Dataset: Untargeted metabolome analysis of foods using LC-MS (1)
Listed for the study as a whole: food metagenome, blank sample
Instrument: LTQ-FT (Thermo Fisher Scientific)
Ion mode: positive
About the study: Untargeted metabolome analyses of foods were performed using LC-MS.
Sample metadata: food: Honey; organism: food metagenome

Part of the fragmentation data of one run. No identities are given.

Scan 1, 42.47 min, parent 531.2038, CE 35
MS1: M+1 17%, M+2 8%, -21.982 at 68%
513.2816 : 100
471.2601 : 82
369.2701 : 44
441.3195 : 20
514.3194 : 15
521.8956 : 11
501.4134 : 11
495.2508 : 10
483.1492 : 8
472.3796 : 8
453.3830 : 8
370.2666 : 5
410.8987 : 4
431.9110 : 3

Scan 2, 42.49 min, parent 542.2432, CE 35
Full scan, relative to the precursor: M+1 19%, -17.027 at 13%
524.3994 : 100
506.8879 : 26
434.2750 : 21
523.5749 : 18
380.2774 : 13
488.4965 : 11
475.0847 : 11
532.9257 : 10
476.7071 : 10
320.3130 : 10
498.4935 : 8
363.3000 : 7
443.6760 : 6
377.3832 : 6

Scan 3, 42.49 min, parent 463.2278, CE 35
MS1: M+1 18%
445.2399 : 100
427.3053 : 16
409.3939 : 3
379.3175 : 3

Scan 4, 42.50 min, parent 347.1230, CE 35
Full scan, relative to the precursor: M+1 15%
329.1875 : 100
285.0995 : 55
301.2344 : 14
303.2655 : 13
311.0383 : 10
144.0987 : 7
267.2463 : 7
283.2631 : 5
188.0840 : 5
256.2673 : 5
257.1260 : 4
184.9483 : 4
239.2019 : 4
230.1051 : 3

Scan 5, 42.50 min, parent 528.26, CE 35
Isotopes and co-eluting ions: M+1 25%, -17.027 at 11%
510.3528 : 100
517.9112 : 33
401.9014 : 31
438.7214 : 31
436.7435 : 29
469.3206 : 19
474.3731 : 19
472.2333 : 19
493.5081 : 17
331.0607 : 14
383.9524 : 13
466.2496 : 13
276.2410 : 11
387.3641 : 11

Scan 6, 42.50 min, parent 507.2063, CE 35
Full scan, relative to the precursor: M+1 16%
491.3459 : 100
311.3061 : 68
490.4267 : 61
347.3380 : 39
346.6663 : 24
472.7436 : 24
473.4754 : 23
329.1949 : 16
492.2826 : 15
481.9641 : 9
500.1266 : 9
489.3870 : 9
380.0385 : 8
454.7812 : 8

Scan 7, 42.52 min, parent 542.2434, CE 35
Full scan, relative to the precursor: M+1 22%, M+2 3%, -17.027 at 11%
524.2927 : 100
506.8314 : 71
505.8405 : 21
416.4153 : 15
525.3049 : 15
483.3843 : 13
508.2891 : 13
380.1143 : 12
476.2554 : 11
410.6508 : 10
359.2068 : 9
313.2455 : 9
362.1095 : 8
308.8577 : 8

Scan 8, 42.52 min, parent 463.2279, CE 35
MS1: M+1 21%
445.2503 : 100
427.2438 : 17
409.3606 : 4
379.3299 : 2
301.1945 : 1

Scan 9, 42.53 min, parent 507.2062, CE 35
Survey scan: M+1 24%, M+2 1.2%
311.2405 : 100
491.2547 : 61
346.7289 : 38
473.2999 : 18
492.2604 : 18
329.3104 : 16
436.7817 : 14
490.2933 : 10
471.1148 : 9
381.4581 : 9
477.1841 : 7
473.9630 : 7
455.3339 : 6
309.1951 : 5

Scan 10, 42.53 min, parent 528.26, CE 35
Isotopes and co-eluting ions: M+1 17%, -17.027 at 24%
510.3360 : 100
492.2974 : 82
519.5105 : 55
493.1231 : 55
367.1376 : 45
429.2087 : 41
477.4485 : 30
511.5629 : 24
348.2470 : 18
402.3257 : 15
332.0475 : 15
366.0470 : 14
384.1699 : 11
484.3055 : 10

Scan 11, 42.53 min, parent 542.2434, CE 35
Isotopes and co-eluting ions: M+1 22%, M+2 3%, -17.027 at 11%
525.3994 : 100
524.6109 : 38
531.1116 : 25
435.1245 : 22
499.2767 : 18
353.3080 : 13
381.2608 : 10
528.4918 : 10
515.3585 : 9
249.0390 : 8
278.2590 : 8
323.1033 : 7
450.4304 : 7
526.3791 : 6

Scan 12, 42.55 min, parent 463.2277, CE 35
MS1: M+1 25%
445.3285 : 100
427.3129 : 18
379.2250 : 1
351.9282 : 1

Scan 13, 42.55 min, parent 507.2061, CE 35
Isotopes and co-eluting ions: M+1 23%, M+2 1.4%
491.2631 : 100
311.2944 : 76
490.3317 : 48
347.1882 : 37
473.2786 : 24
472.2111 : 19
455.2253 : 11
329.0637 : 10
346.1144 : 9
489.1985 : 9
388.4290 : 6
377.2667 : 6
365.2014 : 6
435.5091 : 5

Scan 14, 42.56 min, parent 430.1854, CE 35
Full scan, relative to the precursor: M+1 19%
326.1569 : 100
412.3499 : 3
368.3299 : 3
386.2544 : 2
411.4406 : 1
394.2423 : 1

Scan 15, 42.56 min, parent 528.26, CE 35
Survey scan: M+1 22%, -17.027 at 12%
509.9927 : 100
439.3268 : 95
492.1403 : 63
511.5171 : 57
423.2947 : 45
313.2572 : 44
449.6523 : 43
493.0324 : 41
316.2699 : 38
490.3876 : 36
420.4581 : 28
419.0058 : 27
457.1859 : 25
358.7168 : 24

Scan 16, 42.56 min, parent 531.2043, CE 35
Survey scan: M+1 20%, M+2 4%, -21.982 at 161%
513.2515 : 100
369.1476 : 55
471.3467 : 44
441.3035 : 38
495.3941 : 10
501.3044 : 8
514.3627 : 8
370.2356 : 5
483.4405 : 5
442.3112 : 4
472.4046 : 4
453.2462 : 4
411.3148 : 3
403.2433 : 3

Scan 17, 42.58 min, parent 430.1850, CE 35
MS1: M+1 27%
326.2175 : 100
412.3713 : 4
394.2584 : 2
368.1504 : 2
386.3275 : 2
384.1098 : 1

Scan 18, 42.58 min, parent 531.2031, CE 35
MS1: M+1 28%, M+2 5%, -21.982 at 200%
513.2811 : 100
369.2021 : 93
471.2751 : 58
441.3593 : 56
440.7082 : 9
501.5330 : 8
411.2327 : 8
514.3607 : 7
483.2855 : 5
370.3123 : 5
442.2532 : 5
472.2111 : 4
495.2542 : 3
512.4833 : 3

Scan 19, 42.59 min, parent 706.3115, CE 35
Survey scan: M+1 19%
688.3723 : 100
564.7512 : 21
652.4512 : 20
606.2043 : 19
684.3674 : 19
520.3058 : 19
616.4441 : 15
544.6160 : 14
687.6978 : 13
670.3292 : 11
526.2501 : 11
543.2212 : 10
646.4589 : 9
664.9858 : 8

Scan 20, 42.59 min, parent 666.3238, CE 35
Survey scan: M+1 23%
648.3329 : 100
483.3892 : 91
501.3995 : 58
444.3847 : 22
426.3582 : 17
630.3859 : 17
620.3678 : 13
649.3320 : 12
408.4154 : 9
485.5768 : 7
595.4471 : 7
504.1779 : 7
621.4930 : 7
351.3699 : 6

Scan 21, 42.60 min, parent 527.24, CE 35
509.4512 : 100
463.9075 : 90
474.2175 : 73
365.3243 : 70
492.1342 : 45
479.4670 : 41
496.3945 : 40
440.2304 : 39
491.2572 : 38
438.6837 : 35
238.2930 : 27
468.4688 : 27
467.4588 : 26
518.2278 : 25

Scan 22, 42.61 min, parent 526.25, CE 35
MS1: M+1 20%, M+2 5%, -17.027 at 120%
491.1174 : 100
472.9507 : 50
412.0866 : 35
454.0895 : 26
455.0413 : 24
421.0598 : 20
364.0997 : 20
317.9235 : 16
400.2831 : 12
489.9731 : 12
346.2780 : 11
370.2476 : 10
508.3680 : 9
503.3129 : 9

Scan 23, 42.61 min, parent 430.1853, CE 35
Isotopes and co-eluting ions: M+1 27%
326.2177 : 100
412.2011 : 4
356.2110 : 2
368.3421 : 1
394.2314 : 1
386.3693 : 1

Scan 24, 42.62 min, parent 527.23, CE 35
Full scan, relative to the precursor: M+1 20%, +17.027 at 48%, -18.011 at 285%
509.3398 : 100
365.1783 : 40
347.2892 : 20
483.3434 : 14
487.9237 : 14
362.3457 : 12
455.8147 : 10
474.4186 : 10
492.1246 : 9
491.1065 : 9
468.6509 : 8
364.1927 : 8
414.3992 : 7
428.4006 : 7

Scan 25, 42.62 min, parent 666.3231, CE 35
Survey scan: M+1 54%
648.3104 : 100
483.4509 : 82
501.4034 : 73
444.3722 : 24
426.3734 : 22
504.2344 : 16
519.5076 : 11
649.5753 : 9
486.5483 : 8
620.2150 : 6
606.4976 : 4
373.2623 : 4
414.6888 : 4
305.2424 : 4

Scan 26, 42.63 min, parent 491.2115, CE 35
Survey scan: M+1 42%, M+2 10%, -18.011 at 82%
473.2409 : 100
329.3895 : 28
454.9430 : 14
472.1564 : 14
328.7619 : 12
417.1679 : 11
437.3907 : 9
482.9127 : 7
331.0625 : 7
403.0780 : 5
364.3541 : 5
429.0551 : 5
470.3423 : 4
293.2975 : 4

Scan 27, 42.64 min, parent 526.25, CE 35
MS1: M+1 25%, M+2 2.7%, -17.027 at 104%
472.8274 : 100
508.3091 : 72
490.6635 : 35
491.3824 : 29
421.1755 : 20
455.0301 : 19
349.3231 : 16
258.9652 : 14
516.8016 : 13
381.8043 : 13
272.0248 : 12
411.2922 : 12
451.5530 : 12
368.1494 : 11

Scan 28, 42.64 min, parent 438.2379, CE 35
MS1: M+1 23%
204.1030 : 100
292.2132 : 63
421.2994 : 42
420.2686 : 27
146.9797 : 13
275.2617 : 11
318.2780 : 7
218.1254 : 7
274.1919 : 6
293.2489 : 3
205.1783 : 3
419.1977 : 3
394.3271 : 2
422.2638 : 2

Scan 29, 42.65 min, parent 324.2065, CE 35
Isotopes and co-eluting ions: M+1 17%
268.1368 : 100
212.2013 : 3
306.1678 : 2
245.2219 : 1
264.0721 : 1
289.0345 : 1
148.9099 : 1

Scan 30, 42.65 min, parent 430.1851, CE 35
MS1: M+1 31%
327.2549 : 100
326.1516 : 95
413.2195 : 14
412.2486 : 7
356.2051 : 3
385.2193 : 3
368.1779 : 2
189.8650 : 2
357.1755 : 2
395.2416 : 2
386.3104 : 2
394.0525 : 2
369.2321 : 2
384.1642 : 2

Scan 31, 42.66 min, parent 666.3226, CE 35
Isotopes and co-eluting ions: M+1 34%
648.2896 : 100
483.4336 : 38
501.4055 : 25
606.0539 : 16
545.9730 : 15
426.2161 : 12
444.3527 : 11
520.7270 : 7
579.3621 : 6
601.3016 : 6
542.4897 : 6
408.4380 : 6
185.9494 : 5
612.2670 : 5

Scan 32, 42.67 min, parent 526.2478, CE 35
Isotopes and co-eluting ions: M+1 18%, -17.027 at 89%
491.1609 : 100
508.1644 : 96
472.9395 : 91
465.8653 : 63
455.0320 : 46
380.0306 : 44
490.2100 : 38
436.4432 : 38
455.7515 : 29
462.7097 : 23
357.3427 : 22
364.3321 : 20
439.0460 : 17
482.2582 : 17

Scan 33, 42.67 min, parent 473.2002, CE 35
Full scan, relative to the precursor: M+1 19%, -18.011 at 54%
455.3530 : 100
311.2129 : 54
454.7152 : 34
437.1013 : 18
429.1562 : 18
441.7910 : 16
293.2507 : 14
353.1966 : 14
383.0693 : 13
463.9776 : 13
456.3525 : 12
396.7917 : 12
464.7344 : 9
419.3398 : 8

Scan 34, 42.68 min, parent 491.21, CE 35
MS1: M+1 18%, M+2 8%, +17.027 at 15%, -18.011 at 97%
473.2038 : 100
455.2103 : 32
329.0590 : 30
311.2004 : 25
470.7381 : 23
429.2823 : 14
468.8282 : 12
432.1043 : 11
418.8376 : 6
349.3926 : 6
388.2455 : 4
292.2526 : 3
298.9712 : 2

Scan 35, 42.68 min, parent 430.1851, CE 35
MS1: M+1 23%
327.2648 : 100
326.1506 : 80
413.2000 : 12
412.2344 : 5
356.2288 : 3
386.4128 : 2
384.4563 : 2
369.2259 : 2
357.2891 : 2
413.9836 : 1

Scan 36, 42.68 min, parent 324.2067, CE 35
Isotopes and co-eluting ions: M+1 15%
268.1566 : 100
306.0774 : 3
212.1002 : 3
278.0433 : 1

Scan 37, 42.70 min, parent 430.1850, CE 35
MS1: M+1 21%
326.2140 : 100
327.2682 : 57
413.2685 : 5
412.2491 : 4
356.1884 : 4
368.2815 : 2
357.3096 : 2
384.3012 : 1
369.2997 : 1
308.0771 : 1
386.2635 : 1

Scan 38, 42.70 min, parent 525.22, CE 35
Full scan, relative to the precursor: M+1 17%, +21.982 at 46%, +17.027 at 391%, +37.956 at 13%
510.5793 : 100
507.0731 : 86
512.9205 : 49
497.4123 : 41
398.3539 : 40
478.9167 : 36
503.3102 : 34
434.8239 : 33
346.2805 : 32
351.0348 : 30
508.1644 : 25
516.0920 : 25
481.3905 : 24
352.2468 : 22

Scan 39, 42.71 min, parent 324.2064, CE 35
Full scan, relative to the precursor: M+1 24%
268.1583 : 100
212.0947 : 3
306.2780 : 2

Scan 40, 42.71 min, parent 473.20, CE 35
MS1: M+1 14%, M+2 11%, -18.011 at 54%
455.1843 : 100
311.0806 : 51
437.2182 : 23
382.9221 : 17
464.0711 : 9
166.8722 : 8
293.2238 : 8
419.3700 : 7
450.9384 : 7
329.2933 : 7
365.0927 : 6
235.1939 : 6
456.2375 : 6
450.1650 : 5

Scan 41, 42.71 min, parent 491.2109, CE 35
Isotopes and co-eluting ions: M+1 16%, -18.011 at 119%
473.3111 : 100
472.5733 : 35
437.1221 : 23
455.1992 : 22
329.3535 : 20
431.1599 : 12
311.1115 : 9
445.2924 : 8
474.3403 : 7
361.4175 : 5
292.8978 : 5
433.5078 : 5
423.3684 : 4
386.4506 : 4

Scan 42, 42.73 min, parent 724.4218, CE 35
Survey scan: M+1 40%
609.4051 : 100
591.3228 : 38
413.3203 : 13
573.3468 : 8
706.3201 : 6
565.3862 : 3
298.1955 : 3
581.4157 : 3
709.0756 : 1

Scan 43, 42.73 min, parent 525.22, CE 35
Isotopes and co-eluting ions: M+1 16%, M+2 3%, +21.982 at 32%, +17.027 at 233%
507.3740 : 100
506.7396 : 16
516.8841 : 13
464.9047 : 11
487.2324 : 11
441.2521 : 9
390.4560 : 9
460.7910 : 9
364.1273 : 7
320.9815 : 7
497.3553 : 7
470.3209 : 7
397.3391 : 6
435.3052 : 6

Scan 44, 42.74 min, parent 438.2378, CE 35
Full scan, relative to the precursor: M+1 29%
204.1040 : 100
292.2303 : 61
421.2750 : 42
205.0232 : 19
422.3746 : 17
293.2806 : 14
420.3355 : 12
275.2323 : 11
147.0536 : 10
218.0863 : 8
274.2031 : 7
318.3909 : 4
221.1479 : 2
171.9805 : 2

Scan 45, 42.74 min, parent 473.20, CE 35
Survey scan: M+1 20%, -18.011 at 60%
455.1847 : 100
311.0741 : 56
454.4827 : 45
437.1582 : 42
429.1473 : 23
383.2383 : 14
413.2841 : 14
445.1202 : 12
419.0703 : 12
293.2768 : 10
329.2033 : 10
399.2219 : 9
445.9282 : 9
169.0397 : 7

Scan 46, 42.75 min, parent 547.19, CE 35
487.3262 : 100
385.2468 : 70
529.2934 : 61
367.1306 : 50
457.3396 : 43
528.2714 : 21
530.5372 : 11
537.4403 : 6
488.4293 : 5
539.8899 : 5
503.3423 : 5
325.2253 : 5
295.1407 : 4
368.2996 : 4

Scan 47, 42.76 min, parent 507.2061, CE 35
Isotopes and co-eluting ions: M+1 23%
489.2435 : 100
309.1228 : 83
345.0488 : 66
471.3748 : 23
453.0912 : 16
327.0671 : 14
291.1804 : 10
488.4320 : 7
182.9879 : 6
470.7311 : 4
435.2704 : 4
490.4564 : 4
413.7466 : 3
362.9785 : 2

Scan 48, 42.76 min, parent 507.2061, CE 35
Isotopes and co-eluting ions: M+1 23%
490.3200 : 100
489.5884 : 51
310.2356 : 51
346.3175 : 27
345.0619 : 24
345.7014 : 11
328.3644 : 10
472.4635 : 9
327.0763 : 8
291.2887 : 8
464.3079 : 7
454.1175 : 7
441.1352 : 7
395.2557 : 6

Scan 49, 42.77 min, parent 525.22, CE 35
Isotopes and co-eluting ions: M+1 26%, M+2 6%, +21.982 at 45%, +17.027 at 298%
507.3201 : 100
468.3448 : 54
479.2870 : 49
508.4149 : 37
362.3928 : 32
515.7666 : 32
365.1978 : 25
465.1441 : 23
489.8146 : 19
463.5350 : 18
466.3356 : 18
363.3195 : 16
353.1120 : 15
495.2283 : 14

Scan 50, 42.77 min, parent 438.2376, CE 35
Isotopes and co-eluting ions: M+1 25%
204.0866 : 100
292.2265 : 57
421.3503 : 32
420.4426 : 18
147.0023 : 14
205.1859 : 11
275.2086 : 11
274.2354 : 9
293.3221 : 9
422.3974 : 9
218.1757 : 8
318.2572 : 4
276.3185 : 3
221.0312 : 2

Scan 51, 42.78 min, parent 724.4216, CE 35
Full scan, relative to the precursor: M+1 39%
609.4385 : 100
591.3248 : 39
413.2949 : 13
573.3453 : 7
706.3007 : 6
581.3308 : 5
565.4258 : 3
298.1835 : 3
526.3062 : 2
280.3306 : 2
697.2431 : 1
705.6474 : 1
675.2999 : 1
348.0405 : 1

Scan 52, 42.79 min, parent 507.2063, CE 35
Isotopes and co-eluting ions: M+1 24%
489.2766 : 100
309.1105 : 91
345.0219 : 73
488.5602 : 37
471.2680 : 21
453.2788 : 17
327.1391 : 15
291.0481 : 13
182.9831 : 6
435.1520 : 5
402.2480 : 4
428.2664 : 4
263.1675 : 3
363.0292 : 2

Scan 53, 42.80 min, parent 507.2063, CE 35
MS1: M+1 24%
490.1474 : 100
310.1053 : 48
346.1273 : 34
472.0827 : 33
328.2824 : 24
308.9703 : 23
489.4539 : 22
344.9764 : 15
327.0327 : 14
454.1727 : 10
182.7789 : 7
498.7077 : 7
435.2748 : 6
436.2478 : 5

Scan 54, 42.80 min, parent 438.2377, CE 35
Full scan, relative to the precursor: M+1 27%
204.0824 : 100
292.2285 : 60
421.3225 : 33
293.3535 : 23
205.1388 : 20
422.2799 : 17
147.0435 : 11
275.3161 : 11
274.2670 : 6
318.1541 : 5
423.2462 : 4
203.1861 : 4
276.3112 : 2
319.3089 : 2

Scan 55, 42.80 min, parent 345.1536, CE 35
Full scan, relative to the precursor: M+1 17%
327.1597 : 100
182.9748 : 85
165.0602 : 48
308.8732 : 34
200.9491 : 30
291.1703 : 18
213.2303 : 13
278.7866 : 12
205.9558 : 12
273.0192 : 6
144.9707 : 6
301.1317 : 5
313.0605 : 4
299.2056 : 3

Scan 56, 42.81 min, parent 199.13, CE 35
181.0543 : 100
163.0723 : 3
157.5909 : 1

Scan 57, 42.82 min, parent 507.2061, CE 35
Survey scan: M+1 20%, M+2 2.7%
489.2433 : 100
309.1888 : 78
345.1017 : 57
453.0642 : 22
471.2606 : 18
488.4962 : 18
327.1041 : 13
291.0074 : 11
183.0117 : 6
435.1914 : 5
278.7894 : 3
428.2137 : 3
266.1846 : 3
200.9173 : 2

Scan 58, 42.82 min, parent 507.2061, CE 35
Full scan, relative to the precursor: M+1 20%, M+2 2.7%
490.1434 : 100
310.1275 : 50
346.2889 : 25
472.2208 : 24
309.0440 : 19
454.3501 : 9
328.1101 : 9
327.3002 : 8
499.3006 : 8
291.8821 : 5
453.5063 : 5
326.2338 : 4
485.8983 : 4
349.1816 : 4

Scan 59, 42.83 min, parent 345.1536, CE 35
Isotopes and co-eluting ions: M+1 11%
327.0981 : 100
183.0111 : 90
200.9806 : 34
291.0230 : 30
309.2776 : 29
206.0833 : 22
164.9830 : 21
207.1416 : 13
278.7688 : 9
300.2294 : 7
298.1778 : 5
255.2193 : 5
328.1324 : 3
245.0780 : 3

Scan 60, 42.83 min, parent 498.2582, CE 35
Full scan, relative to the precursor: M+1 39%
322.2227 : 100
234.1007 : 92
481.4545 : 40
480.4406 : 38
177.0576 : 16
304.3017 : 15
248.2509 : 10
305.2410 : 10
348.3958 : 8
466.2075 : 6
251.0856 : 5
372.2927 : 5
198.1716 : 5
407.9370 : 4

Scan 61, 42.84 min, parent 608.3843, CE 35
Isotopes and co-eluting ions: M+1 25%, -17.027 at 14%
591.4013 : 100
590.5023 : 37
441.4060 : 14
544.5797 : 12
517.6805 : 10
509.9167 : 5
221.0369 : 5
397.1847 : 4
565.2835 : 3
469.3559 : 3
572.6975 : 2
431.3386 : 2
353.4198 : 2

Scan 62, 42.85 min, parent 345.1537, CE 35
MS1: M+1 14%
182.9876 : 100
327.1348 : 84
200.9027 : 43
165.0538 : 37
308.9768 : 26
206.0977 : 22
291.1517 : 18
207.0735 : 15
263.0433 : 8
136.9557 : 7
119.0927 : 4
127.0488 : 4
300.3616 : 4
227.1025 : 4

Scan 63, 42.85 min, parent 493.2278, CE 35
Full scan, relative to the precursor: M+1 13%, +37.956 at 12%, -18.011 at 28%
331.1527 : 100
475.3401 : 72
312.9759 : 63
447.3668 : 54
457.0942 : 46
449.2545 : 31
474.7130 : 27
476.1961 : 25
462.1299 : 18
294.7622 : 17
484.8890 : 16
429.8110 : 15
293.0009 : 15
367.0616 : 15

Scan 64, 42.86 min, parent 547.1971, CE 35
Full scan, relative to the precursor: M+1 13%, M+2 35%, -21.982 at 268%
385.3583 : 100
487.2949 : 63
529.3660 : 58
367.3013 : 52
457.4155 : 50
295.3421 : 12
528.5027 : 11
325.1300 : 10
275.2321 : 8
427.2208 : 6
368.2261 : 6
384.7133 : 5
493.2385 : 5
456.6582 : 5

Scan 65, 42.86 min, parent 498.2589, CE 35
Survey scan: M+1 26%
322.2537 : 100
234.1220 : 92
481.3874 : 38
480.2820 : 33
305.1938 : 19
176.9925 : 11
348.3681 : 8
248.2189 : 8
304.1910 : 7
251.1291 : 4
323.1393 : 3
438.3483 : 3
466.2391 : 3
145.0906 : 3

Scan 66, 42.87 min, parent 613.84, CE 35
595.3139 : 100
596.2499 : 67
605.2980 : 35
578.2673 : 33
577.4521 : 32
451.4102 : 26
553.6859 : 24
452.2924 : 23
387.0521 : 21
434.4839 : 18
437.2859 : 17
228.9257 : 15
494.3776 : 15
532.7924 : 14

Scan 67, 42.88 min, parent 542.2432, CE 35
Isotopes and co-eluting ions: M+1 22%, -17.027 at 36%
506.9094 : 100
524.4000 : 43
506.0993 : 11
494.2604 : 8
489.2687 : 7
345.2675 : 7
434.2376 : 6
525.3417 : 6
428.1250 : 5
239.1541 : 4
290.8293 : 3
309.0319 : 3
464.7321 : 3
481.7924 : 3

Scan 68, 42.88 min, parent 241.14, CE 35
223.0125 : 100
205.1365 : 39
179.1492 : 37
137.0734 : 35
195.1268 : 28
177.1348 : 27
153.0790 : 18
167.1467 : 14
163.1579 : 13
159.0502 : 13
197.0696 : 11
209.1353 : 11
186.9346 : 10
165.0070 : 9

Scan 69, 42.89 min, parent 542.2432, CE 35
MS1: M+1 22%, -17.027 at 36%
525.3102 : 100
507.1545 : 67
508.1893 : 52
526.1321 : 23
512.0095 : 20
529.2975 : 13
453.0200 : 13
473.2136 : 11
516.4375 : 10
364.2120 : 10
369.3873 : 8
381.2172 : 8
489.1992 : 6
314.9856 : 6

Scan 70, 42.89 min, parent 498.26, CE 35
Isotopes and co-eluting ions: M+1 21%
322.2295 : 100
234.2038 : 81
480.3770 : 35
481.3539 : 32
305.3159 : 16
304.3574 : 14
177.0871 : 11
348.1451 : 9
248.1598 : 8
251.1533 : 8
462.2227 : 7
347.2923 : 6
323.3564 : 5
438.3471 : 5

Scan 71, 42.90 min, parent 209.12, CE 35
191.0706 : 100
130.9526 : 52
149.0533 : 21
163.0900 : 17
164.9803 : 17
121.0108 : 16
145.0948 : 12
146.9742 : 7
152.9756 : 4
106.9471 : 2
135.0978 : 2
167.1382 : 2
166.1079 : 2
173.1114 : 2

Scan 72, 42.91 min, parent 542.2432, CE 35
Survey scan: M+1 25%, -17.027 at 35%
506.7019 : 100
524.2137 : 73
507.3934 : 20
380.4243 : 15
488.2695 : 11
525.3250 : 11
462.4042 : 10
452.0115 : 10
359.0768 : 9
398.0939 : 7
424.0726 : 6
483.4075 : 6
390.1851 : 6
362.2089 : 5

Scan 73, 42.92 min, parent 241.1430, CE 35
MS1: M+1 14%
223.0798 : 100
137.0360 : 75
178.9794 : 54
177.1266 : 52
194.9661 : 52
205.1576 : 44
167.1156 : 31
153.0390 : 29
163.0496 : 21
159.0943 : 21
197.0665 : 21
139.0327 : 15
165.1013 : 15
149.0355 : 14

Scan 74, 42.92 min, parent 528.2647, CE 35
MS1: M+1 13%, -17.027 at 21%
510.3378 : 100
519.2128 : 52
439.2422 : 36
492.6691 : 36
511.3114 : 32
447.9257 : 27
331.2771 : 25
402.2679 : 24
475.3621 : 22
312.9589 : 19
474.7278 : 18
310.1285 : 15
457.3472 : 14
452.3676 : 14

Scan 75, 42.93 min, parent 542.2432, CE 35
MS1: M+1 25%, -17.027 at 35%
525.2492 : 100
508.0116 : 19
490.0624 : 14
381.0123 : 12
480.0468 : 12
344.4085 : 12
423.1105 : 11
397.4051 : 10
484.2239 : 10
507.1238 : 9
525.8610 : 7
540.4448 : 7
282.1029 : 6
363.3738 : 6

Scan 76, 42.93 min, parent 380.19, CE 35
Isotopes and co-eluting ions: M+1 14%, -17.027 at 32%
345.0711 : 100
362.3111 : 28
314.3465 : 6
371.1893 : 5
363.2426 : 4
289.9639 : 4
290.8926 : 3
264.1445 : 2
228.1643 : 2
266.3218 : 2
333.7794 : 2
331.0492 : 1
308.6914 : 1
351.3520 : 1

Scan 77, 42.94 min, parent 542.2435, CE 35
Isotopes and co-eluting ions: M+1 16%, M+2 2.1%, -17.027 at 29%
506.9314 : 100
524.4725 : 35
528.7530 : 15
494.3826 : 10
409.1768 : 9
308.9309 : 8
344.9683 : 8
462.4360 : 6
344.1196 : 6
523.7480 : 5
489.2458 : 5
416.4757 : 5
200.7899 : 5
311.2518 : 5

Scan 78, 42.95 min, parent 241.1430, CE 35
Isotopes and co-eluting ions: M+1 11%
223.1553 : 100
194.9691 : 73
136.9712 : 72
205.0096 : 60
177.1074 : 54
179.0421 : 46
152.9974 : 36
197.0701 : 26
138.9603 : 18
164.9316 : 18
135.1515 : 17
166.9880 : 16
163.1332 : 15
180.9867 : 12

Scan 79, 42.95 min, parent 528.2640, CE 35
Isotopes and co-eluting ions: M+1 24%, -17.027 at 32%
475.1104 : 100
510.4647 : 96
492.3711 : 89
474.1227 : 51
457.0871 : 48
493.0687 : 43
511.3707 : 36
486.1995 : 27
518.6735 : 24
330.3987 : 23
439.2849 : 21
479.2772 : 13
397.3740 : 13
328.1486 : 12

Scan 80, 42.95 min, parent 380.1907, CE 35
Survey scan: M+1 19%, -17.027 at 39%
345.0318 : 100
362.1953 : 32
290.1332 : 5
314.2159 : 4
359.2674 : 3
294.0012 : 3
334.2956 : 3
371.3087 : 2
271.0831 : 2
309.2270 : 2
176.0038 : 2
363.0466 : 2
335.3067 : 2
308.3753 : 2

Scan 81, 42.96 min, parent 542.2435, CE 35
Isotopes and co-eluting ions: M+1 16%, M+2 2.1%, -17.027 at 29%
525.2848 : 100
507.3882 : 43
526.2214 : 34
508.2365 : 25
380.2628 : 21
497.1998 : 19
381.2644 : 18
534.5499 : 17
345.1099 : 17
531.0366 : 13
521.6924 : 12
346.3313 : 12
453.4891 : 11
506.5848 : 10

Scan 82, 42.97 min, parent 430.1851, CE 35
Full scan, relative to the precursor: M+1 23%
326.1812 : 100
412.2567 : 2

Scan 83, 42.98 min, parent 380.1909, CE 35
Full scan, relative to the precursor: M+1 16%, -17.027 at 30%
345.0386 : 100
362.1472 : 27
363.0536 : 10
228.1233 : 6
334.2489 : 5
210.0122 : 4
371.0163 : 4
336.3296 : 3
314.2753 : 3
353.3604 : 2
338.0887 : 2
279.9688 : 2
232.2867 : 2
364.2651 : 2

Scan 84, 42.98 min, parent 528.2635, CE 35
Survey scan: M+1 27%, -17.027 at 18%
510.2177 : 100
475.2621 : 48
493.2411 : 27
330.8414 : 24
492.5242 : 22
439.0782 : 20
329.3778 : 19
484.2831 : 13
366.0036 : 12
346.2899 : 12
455.1985 : 12
413.4286 : 12
511.3633 : 11
432.6722 : 10

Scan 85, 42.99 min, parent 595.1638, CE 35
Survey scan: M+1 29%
287.1154 : 100
449.1584 : 54
576.2420 : 50
433.3718 : 36
432.6946 : 36
577.4014 : 32
559.3101 : 20
504.7316 : 14
504.0592 : 10
414.3919 : 9
271.2148 : 9
496.2646 : 6
548.7000 : 6
562.8923 : 6

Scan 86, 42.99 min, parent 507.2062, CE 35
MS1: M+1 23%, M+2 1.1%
491.0403 : 100
346.9113 : 48
311.2791 : 29
473.3336 : 19
492.1552 : 15
329.2987 : 13
330.6583 : 12
328.3530 : 12
308.9418 : 9
419.0900 : 8
455.3033 : 8
499.7547 : 7
345.1752 : 7
461.3864 : 7

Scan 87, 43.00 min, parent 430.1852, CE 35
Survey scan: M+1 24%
326.1371 : 100
412.2848 : 2

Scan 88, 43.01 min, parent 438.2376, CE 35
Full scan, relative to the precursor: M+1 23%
204.0740 : 100
292.2831 : 60
421.2566 : 39
420.3269 : 17
147.0296 : 16
275.1906 : 10
274.2223 : 9
218.1319 : 9
318.3309 : 6
221.1239 : 2
422.3008 : 2
258.1573 : 2
347.9940 : 1
154.8638 : 1

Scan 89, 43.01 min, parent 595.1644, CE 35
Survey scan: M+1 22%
287.1436 : 100
433.2400 : 23
449.0497 : 20
577.2607 : 19
576.4100 : 12
466.3491 : 7
432.3715 : 7
558.2320 : 5
498.7787 : 4
549.2179 : 4
431.1673 : 3
534.2529 : 3
434.4514 : 3
537.2784 : 3

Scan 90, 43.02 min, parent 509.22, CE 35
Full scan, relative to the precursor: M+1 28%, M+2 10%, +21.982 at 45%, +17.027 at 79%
491.3079 : 100
311.2429 : 81
347.2221 : 59
473.1884 : 49
329.3699 : 23
479.1910 : 19
455.2587 : 16
308.9249 : 14
490.4446 : 13
500.4321 : 11
346.1422 : 9
499.6509 : 7
465.4025 : 7
328.2681 : 7

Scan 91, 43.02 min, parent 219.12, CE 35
200.9282 : 100
183.0225 : 9
210.2337 : 1
